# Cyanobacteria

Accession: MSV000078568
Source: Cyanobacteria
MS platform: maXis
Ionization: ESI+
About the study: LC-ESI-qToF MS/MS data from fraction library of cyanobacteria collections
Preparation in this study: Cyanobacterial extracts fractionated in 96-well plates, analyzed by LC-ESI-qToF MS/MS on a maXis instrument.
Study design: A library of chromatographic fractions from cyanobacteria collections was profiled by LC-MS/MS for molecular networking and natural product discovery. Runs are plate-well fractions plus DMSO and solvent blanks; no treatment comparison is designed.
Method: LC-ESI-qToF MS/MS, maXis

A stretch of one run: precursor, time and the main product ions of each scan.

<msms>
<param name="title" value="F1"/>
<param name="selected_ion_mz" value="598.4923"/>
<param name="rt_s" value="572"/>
<mz>158.963 205.855 226.948 235.120 277.297 329.239 359.082 360.894 362.923 500.178 507.209 552.778 555.748 589.840 595.411 595.908 596.427 596.962</mz>
<rel>0.510 0.452 1.000 0.365 0.365 0.365 0.413 0.442 0.606 0.413 0.433 0.385 0.404 0.375 0.385 0.442 0.365 0.413</rel>
</msms>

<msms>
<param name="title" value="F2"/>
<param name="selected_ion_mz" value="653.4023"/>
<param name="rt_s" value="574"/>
<mz>203.183 226.949 451.282 466.241 503.254 515.901 521.282 522.298 537.244 549.278 549.305 565.286 566.285 567.294 593.277 607.278 609.301 635.285</mz>
<rel>0.308 0.450 0.432 1.000 0.456 0.343 0.320 0.391 0.367 0.610 0.615 0.497 0.615 0.533 0.550 0.326 0.414 0.633</rel>
</msms>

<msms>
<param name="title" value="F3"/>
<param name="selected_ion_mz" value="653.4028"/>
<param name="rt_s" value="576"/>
<mz>226.944 421.253 447.915 465.224 503.244 515.857 521.283 549.285 550.289 551.298 566.288 567.291 575.273 576.251 576.285 593.275 635.286 637.307</mz>
<rel>0.533 0.487 0.369 0.395 0.667 0.359 0.328 0.805 0.492 0.349 1.000 0.610 0.328 0.344 0.431 0.605 0.374 0.359</rel>
</msms>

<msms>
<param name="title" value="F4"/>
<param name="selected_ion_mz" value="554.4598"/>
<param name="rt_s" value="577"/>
<mz>158.972 189.104 221.138 226.952 242.145 285.813 287.188 352.905 353.115 358.845 422.859 505.087 510.817 543.379 544.379 544.876 551.627 552.381</mz>
<rel>0.456 0.456 1.000 0.511 0.544 0.533 0.711 0.511 0.500 0.489 0.456 0.500 0.544 0.511 0.456 0.500 0.678 0.633</rel>
</msms>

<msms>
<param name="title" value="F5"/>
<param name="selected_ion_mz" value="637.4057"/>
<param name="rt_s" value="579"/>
<mz>158.968 177.118 204.844 226.951 384.417 432.929 472.228 486.217 499.220 503.242 549.296 559.263 560.271 578.261 587.265 619.353 621.297 634.410</mz>
<rel>0.442 0.395 0.380 0.806 0.419 0.380 0.426 0.581 0.411 0.395 0.504 1.000 0.767 0.457 0.860 0.442 0.496 0.403</rel>
</msms>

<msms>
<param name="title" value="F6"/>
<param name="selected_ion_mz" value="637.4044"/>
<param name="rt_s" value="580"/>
<mz>226.952 422.243 430.913 459.217 486.205 487.212 503.242 531.243 549.281 550.286 559.270 560.273 578.285 587.262 588.267 605.274 619.288 620.295</mz>
<rel>0.093 0.147 0.082 0.125 0.108 0.090 0.084 0.118 0.211 0.106 1.000 0.442 0.125 0.264 0.186 0.085 0.508 0.265</rel>
</msms>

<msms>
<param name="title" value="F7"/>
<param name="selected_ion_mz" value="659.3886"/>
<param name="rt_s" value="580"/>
<mz>158.965 226.947 252.871 288.917 337.107 360.895 483.212 516.101 521.200 537.235 538.233 559.274 570.214 599.266 600.269 609.246 627.252 641.279</mz>
<rel>0.835 0.413 0.523 0.440 0.477 0.422 0.486 0.559 0.669 0.449 0.716 0.449 0.422 1.000 0.982 0.642 0.844 0.743</rel>
</msms>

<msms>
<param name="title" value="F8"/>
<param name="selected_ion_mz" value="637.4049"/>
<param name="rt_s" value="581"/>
<mz>226.952 473.234 474.235 503.244 504.252 513.224 515.245 531.237 549.290 550.289 559.271 560.271 561.271 587.264 588.267 619.291 620.294 621.294</mz>
<rel>0.103 0.100 0.080 0.090 0.073 0.069 0.088 0.108 0.145 0.105 1.000 0.444 0.067 0.257 0.103 0.491 0.254 0.079</rel>
</msms>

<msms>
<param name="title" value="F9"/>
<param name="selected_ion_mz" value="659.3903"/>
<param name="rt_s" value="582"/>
<mz>158.960 220.928 226.959 242.920 252.865 292.926 311.929 320.871 371.824 453.865 492.783 544.718 599.263 610.251 617.304 627.252 628.265 641.280</mz>
<rel>0.650 0.404 0.365 0.357 0.436 0.365 0.357 0.389 0.357 0.357 0.365 0.381 1.000 0.365 0.484 0.944 0.404 0.548</rel>
</msms>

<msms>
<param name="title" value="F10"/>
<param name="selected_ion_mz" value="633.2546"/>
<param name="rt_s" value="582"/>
<mz>158.964 226.952 251.163 362.933 367.740 430.913 498.902 517.243 559.270 560.274 566.907 577.283 578.298 587.261 588.267 606.279 619.291 620.299</mz>
<rel>0.122 0.200 0.072 0.177 0.072 0.225 0.081 0.072 0.858 0.255 0.072 0.090 0.097 0.338 0.156 0.101 1.000 0.201</rel>
</msms>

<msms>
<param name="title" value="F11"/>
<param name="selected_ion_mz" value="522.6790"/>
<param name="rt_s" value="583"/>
<mz>135.003 166.051 184.886 189.091 242.930 243.122 270.310 294.215 320.859 388.847 389.860 390.229 444.820 451.173 456.840 492.721 519.312 520.577</mz>
<rel>0.648 0.591 0.606 0.591 0.648 0.578 0.620 0.662 0.676 0.634 0.606 0.747 0.718 0.760 0.648 0.662 0.676 1.000</rel>
</msms>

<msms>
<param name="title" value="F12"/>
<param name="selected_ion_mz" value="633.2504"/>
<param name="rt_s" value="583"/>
<mz>158.962 226.949 362.926 421.228 430.922 448.252 476.211 487.210 498.899 503.242 515.243 517.224 549.290 559.270 560.275 587.270 620.296 631.424</mz>
<rel>0.243 0.237 0.340 0.305 0.424 0.203 0.212 0.209 0.277 0.368 0.209 0.252 0.361 1.000 0.558 0.265 0.315 0.249</rel>
</msms>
